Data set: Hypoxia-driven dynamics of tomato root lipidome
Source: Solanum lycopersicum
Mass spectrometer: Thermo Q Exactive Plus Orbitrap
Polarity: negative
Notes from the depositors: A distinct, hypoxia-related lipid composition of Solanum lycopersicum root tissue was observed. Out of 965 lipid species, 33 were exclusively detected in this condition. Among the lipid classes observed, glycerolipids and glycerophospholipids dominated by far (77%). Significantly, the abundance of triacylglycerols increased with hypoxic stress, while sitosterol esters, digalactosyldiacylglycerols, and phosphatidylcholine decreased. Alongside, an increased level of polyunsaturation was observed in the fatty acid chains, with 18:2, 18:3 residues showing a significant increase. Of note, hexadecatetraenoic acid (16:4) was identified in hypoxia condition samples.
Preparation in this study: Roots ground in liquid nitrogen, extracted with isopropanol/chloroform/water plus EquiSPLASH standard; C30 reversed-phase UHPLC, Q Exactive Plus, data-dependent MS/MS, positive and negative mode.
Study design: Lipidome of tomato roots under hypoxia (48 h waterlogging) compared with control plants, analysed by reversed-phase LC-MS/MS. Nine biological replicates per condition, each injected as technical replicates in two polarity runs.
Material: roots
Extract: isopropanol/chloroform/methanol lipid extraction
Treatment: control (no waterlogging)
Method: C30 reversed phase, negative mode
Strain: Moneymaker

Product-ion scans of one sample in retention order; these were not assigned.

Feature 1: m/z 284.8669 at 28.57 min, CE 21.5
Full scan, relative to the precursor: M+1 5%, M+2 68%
peakList <- data.frame(mz = c(112.9842, 158.8895, 213.8195, 252.8769, 284.8668),
  ab = c(26, 11, 2, 100, 6))

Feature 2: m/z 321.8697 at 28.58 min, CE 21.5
peakList <- data.frame(mz = c(83.0612, 112.9841, 215.9464, 227.8619, 227.8824, 321.8695),
  ab = c(4, 10, 4, 3, 100, 59))

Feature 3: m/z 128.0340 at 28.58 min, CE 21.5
peakList <- data.frame(mz = c(55.9538, 64.8859, 103.8681, 128.0342),
  ab = c(17, 19, 20, 100))

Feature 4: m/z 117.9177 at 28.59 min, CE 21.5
peakList <- data.frame(mz = c(67.0262, 99.9243, 100.9244, 117.9179),
  ab = c(3, 100, 16, 25))

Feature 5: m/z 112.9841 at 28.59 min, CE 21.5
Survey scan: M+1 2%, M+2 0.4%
peakList <- data.frame(mz = c(68.9942, 112.9842),
  ab = c(100, 10))

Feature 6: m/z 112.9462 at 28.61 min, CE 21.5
peakList <- data.frame(mz = c(68.9942),
  ab = c(100))

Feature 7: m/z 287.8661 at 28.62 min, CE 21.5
peakList <- data.frame(mz = c(112.9842, 161.8878, 193.8161, 255.8760, 256.8735, 287.8663),
  ab = c(2, 10, 3, 100, 3, 4))

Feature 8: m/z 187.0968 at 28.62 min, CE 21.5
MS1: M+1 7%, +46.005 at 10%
peakList <- data.frame(mz = c(71.0718, 71.0760, 115.9193, 125.0959, 142.8972, 143.8974, 144.9222, 158.8920, 159.8928, 187.0967),
  ab = c(12, 6, 6, 45, 18, 23, 4, 31, 38, 100))

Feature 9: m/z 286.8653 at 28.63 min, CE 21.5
peakList <- data.frame(mz = c(52.9548, 76.9557, 90.9520, 112.9841, 147.8854, 160.8878, 182.0587, 209.8408, 254.8754, 286.8657),
  ab = c(3, 3, 3, 15, 3, 7, 3, 3, 100, 3))

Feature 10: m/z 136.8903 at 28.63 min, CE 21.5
peakList <- data.frame(mz = c(59.0746, 66.9669, 69.9988, 86.9175, 88.8671, 93.0329, 93.0440, 136.8904),
  ab = c(2, 2, 2, 2, 2, 12, 7, 100))

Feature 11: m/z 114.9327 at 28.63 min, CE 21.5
peakList <- data.frame(mz = c(58.0788, 63.9081, 65.8845, 68.9942, 71.0121, 97.9299, 99.9243, 114.9327),
  ab = c(3, 3, 3, 58, 4, 8, 37, 100))

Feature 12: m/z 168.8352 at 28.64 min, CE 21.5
peakList <- data.frame(mz = c(71.0487, 83.0484, 125.0593, 125.0958, 158.8034, 168.8350),
  ab = c(7, 4, 4, 73, 4, 100))

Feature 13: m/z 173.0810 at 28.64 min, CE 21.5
peakList <- data.frame(mz = c(59.0123, 61.9866, 76.9571, 78.9530, 111.0800, 112.9839, 118.1040, 129.8777, 173.0810),
  ab = c(7, 12, 9, 13, 66, 24, 7, 27, 100))

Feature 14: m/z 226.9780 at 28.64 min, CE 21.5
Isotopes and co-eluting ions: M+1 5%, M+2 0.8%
peakList <- data.frame(mz = c(68.9942, 112.9842),
  ab = c(7, 100))

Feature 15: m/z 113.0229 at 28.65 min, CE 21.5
peakList <- data.frame(mz = c(68.9942, 70.1006),
  ab = c(100, 2))

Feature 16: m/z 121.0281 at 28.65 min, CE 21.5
peakList <- data.frame(mz = c(58.2824, 62.4503, 65.0543, 70.5089, 70.5865, 70.5908, 101.6395, 121.0281),
  ab = c(3, 3, 3, 3, 13, 8, 4, 100))

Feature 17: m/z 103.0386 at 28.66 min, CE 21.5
peakList <- data.frame(mz = c(57.0331, 59.0485, 61.9867, 62.0715, 103.0387),
  ab = c(100, 28, 36, 8, 21))

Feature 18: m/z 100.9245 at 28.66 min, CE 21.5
peakList <- data.frame(mz = c(56.0802, 57.0330, 62.0126, 100.9245),
  ab = c(4, 4, 4, 100))

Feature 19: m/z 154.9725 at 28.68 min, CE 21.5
peakList <- data.frame(mz = c(58.9899, 60.9856, 68.9942, 112.9842, 154.9725),
  ab = c(11, 25, 17, 100, 2))

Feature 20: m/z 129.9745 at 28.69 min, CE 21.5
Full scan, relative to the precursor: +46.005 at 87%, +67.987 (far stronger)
peakList <- data.frame(mz = c(50.0066, 61.9867, 87.0437, 113.9247),
  ab = c(13, 100, 24, 36))

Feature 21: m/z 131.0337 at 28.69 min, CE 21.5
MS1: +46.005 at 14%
peakList <- data.frame(mz = c(85.0643, 87.0438, 99.9239, 113.9251, 131.0334),
  ab = c(31, 100, 54, 82, 48))

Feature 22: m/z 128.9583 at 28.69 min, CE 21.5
peakList <- data.frame(mz = c(61.9867, 85.0278, 112.8456),
  ab = c(100, 89, 48))

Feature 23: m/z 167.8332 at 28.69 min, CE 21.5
peakList <- data.frame(mz = c(97.9931, 120.0563, 132.8665, 153.0058, 167.8334),
  ab = c(6, 7, 19, 6, 100))

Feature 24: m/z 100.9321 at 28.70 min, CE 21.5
peakList <- data.frame(mz = c(99.9243, 100.9245, 100.9321, 100.9445),
  ab = c(32, 49, 100, 46))

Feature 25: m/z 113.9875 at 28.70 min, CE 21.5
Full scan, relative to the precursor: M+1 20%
peakList <- data.frame(mz = c(57.0330, 59.0486, 68.9942, 69.9976, 97.9299, 113.9875),
  ab = c(3, 4, 100, 81, 5, 20))

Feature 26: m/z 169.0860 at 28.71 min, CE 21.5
peakList <- data.frame(mz = c(69.9323, 69.9366, 71.0485, 79.9840, 125.0959, 134.8636, 169.0865),
  ab = c(39, 19, 10, 5, 100, 9, 34))

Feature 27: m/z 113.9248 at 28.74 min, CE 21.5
peakList <- data.frame(mz = c(57.0329, 59.0486, 68.9942, 69.9976, 97.9300, 113.9249),
  ab = c(3, 5, 100, 87, 4, 31))

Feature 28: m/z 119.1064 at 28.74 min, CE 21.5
peakList <- data.frame(mz = c(61.9866, 86.0024, 100.9243, 101.9227),
  ab = c(71, 39, 100, 47))

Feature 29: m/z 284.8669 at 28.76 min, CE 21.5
peakList <- data.frame(mz = c(112.9842, 158.8895, 252.8769, 284.8676),
  ab = c(17, 6, 100, 4))

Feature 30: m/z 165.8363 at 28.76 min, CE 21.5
peakList <- data.frame(mz = c(70.0990, 70.1033, 165.8363),
  ab = c(15, 11, 100))
